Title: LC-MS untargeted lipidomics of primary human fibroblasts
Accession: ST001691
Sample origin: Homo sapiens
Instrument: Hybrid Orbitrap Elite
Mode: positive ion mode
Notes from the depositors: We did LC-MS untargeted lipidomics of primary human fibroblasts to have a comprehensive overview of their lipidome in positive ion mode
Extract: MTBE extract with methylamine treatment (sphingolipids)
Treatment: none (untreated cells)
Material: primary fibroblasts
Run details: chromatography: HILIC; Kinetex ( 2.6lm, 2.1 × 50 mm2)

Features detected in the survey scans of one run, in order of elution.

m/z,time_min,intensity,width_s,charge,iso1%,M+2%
439.305,7.60,4.0e3,7,-,-,-
356.192,7.62,7.9e3,37,-,-,-
582.207,7.62,5.3e3,12,-,-,-
249.170,7.62,5.1e3,26,-,-,-
443.348,7.63,5.9e3,22,-,-,-
656.437,7.63,5.7e3,13,-,-,-
483.379,7.63,5.6e3,16,-,-,-
378.358,7.63,5.5e3,13,-,-,-
329.194,7.63,5.1e3,8,-,-,-
370.332,7.63,4.5e3,14,-,-,-
833.241,7.64,9.0e3,23,-,-,-
473.366,7.64,6.1e3,11,-,-,-
474.342,7.64,5.3e3,4,-,-,-
568.457,7.64,4.9e3,12,-,-,-
393.291,7.64,3.8e3,6,-,-,-
229.143,7.64,3.5e3,8,-,-,-
493.408,7.66,6.4e3,7,-,-,-
244.206,7.66,6.1e3,12,-,-,-
584.452,7.66,6.1e3,7,-,-,-
582.436,7.66,5.7e3,13,-,-,-
616.406,7.66,5.4e3,7,-,-,-
512.358,7.66,5.0e3,10,-,-,-
369.300,7.66,4.8e3,10,-,-,-
283.175,7.66,4.5e3,7,-,-,-
427.378,7.67,7.1e3,12,-,-,-
277.144,7.67,6.6e3,16,-,-,-
215.126,7.67,5.6e3,20,-,-,-
385.306,7.67,4.8e3,10,-,-,-
539.405,7.67,4.5e3,5,-,-,-
682.488,7.69,6.8e3,15,-,-,-
296.259,7.69,6.0e3,22,-,-,-
574.395,7.69,5.9e3,21,-,-,-
457.327,7.69,5.6e3,10,-,-,-
360.275,7.69,4.7e3,12,-,-,-
980.278,7.69,4.3e3,8,-,-,-
384.296,7.70,8.3e3,40,-,-,-
357.264,7.70,7.5e3,10,-,-,-
478.353,7.70,6.1e3,16,-,-,-
363.172,7.70,5.7e3,9,-,-,-
427.316,7.71,7.0e3,16,-,-,-
642.458,7.71,5.4e3,8,-,-,-
484.384,7.71,5.3e3,7,-,-,-
446.348,7.71,4.6e3,7,-,-,-
238.217,7.71,4.5e3,7,-,-,-
496.421,7.73,5.2e3,11,-,-,-
640.442,7.73,4.9e3,7,-,-,-
409.248,7.73,4.9e3,7,-,-,-
251.201,7.73,4.5e3,12,-,-,-
408.332,7.73,4.4e3,14,-,-,-
295.227,7.74,8.8e3,9,-,-,-
451.361,7.74,6.6e3,12,-,-,-
501.398,7.74,5.9e3,17,-,-,-
822.754,7.74,5.9e3,15,-,-,-
224.186,7.75,4.9e3,4,-,-,-
572.379,7.77,7.6e3,6,-,-,-
600.411,7.77,7.2e3,10,-,-,-
624.447,7.77,5.6e3,11,-,-,-
600.468,7.77,5.3e3,10,-,-,-
210.186,7.77,4.1e3,10,-,-,-
487.382,7.78,5.5e3,7,-,-,-
332.213,7.78,3.9e3,9,-,-,-
471.351,7.78,3.9e3,6,-,-,-
700.463,7.78,3.5e3,4,-,-,-
206.242,7.80,1.3e4,16,-,-,-
759.222,7.80,8.8e3,34,-,-,-
654.458,7.80,6.3e3,6,-,-,-
335.279,7.80,6.1e3,7,-,-,-
396.314,7.80,5.8e3,5,-,-,-
584.452,7.80,5.7e3,10,-,-,-
445.408,7.80,5.4e3,7,-,-,-
630.421,7.80,4.5e3,13,-,-,-
401.346,7.80,4.3e3,12,-,-,-
454.353,7.80,3.8e3,7,-,-,-
876.801,7.81,5.0e3,16,-,-,-
525.390,7.81,4.6e3,9,-,-,-
546.363,7.81,4.6e3,10,-,-,-
256.176,7.81,3.9e3,7,-,-,-
488.394,7.81,3.9e3,7,-,-,-
406.267,7.81,3.8e3,6,-,-,-
336.311,7.82,1.3e4,23,-,-,-
400.378,7.82,5.7e3,17,-,-,-
394.259,7.82,5.3e3,16,-,-,-
427.305,7.82,5.1e3,13,-,-,-
444.379,7.82,4.3e3,6,-,-,-
342.264,7.84,6.1e3,7,-,-,-
878.816,7.84,4.6e3,11,-,-,-
506.420,7.85,6.4e3,13,-,-,-
428.301,7.85,4.7e3,12,-,-,-
301.060,7.85,4.7e3,8,-,-,-
723.513,7.86,8.6e3,12,-,-,-
429.405,7.86,3.7e3,8,-,-,-
516.389,7.88,6.0e3,6,-,-,-
370.295,7.88,5.3e3,5,-,-,-
390.212,7.88,3.0e3,6,-,-,-
568.421,7.89,7.6e3,7,-,-,-
980.278,7.89,5.8e3,6,-,-,-
230.175,7.89,4.5e3,8,-,-,-
458.420,7.91,4.5e3,8,-,-,-
367.248,7.91,4.3e3,7,-,-,-
413.301,7.91,3.6e3,5,-,-,-
328.197,7.92,5.8e3,7,-,-,-
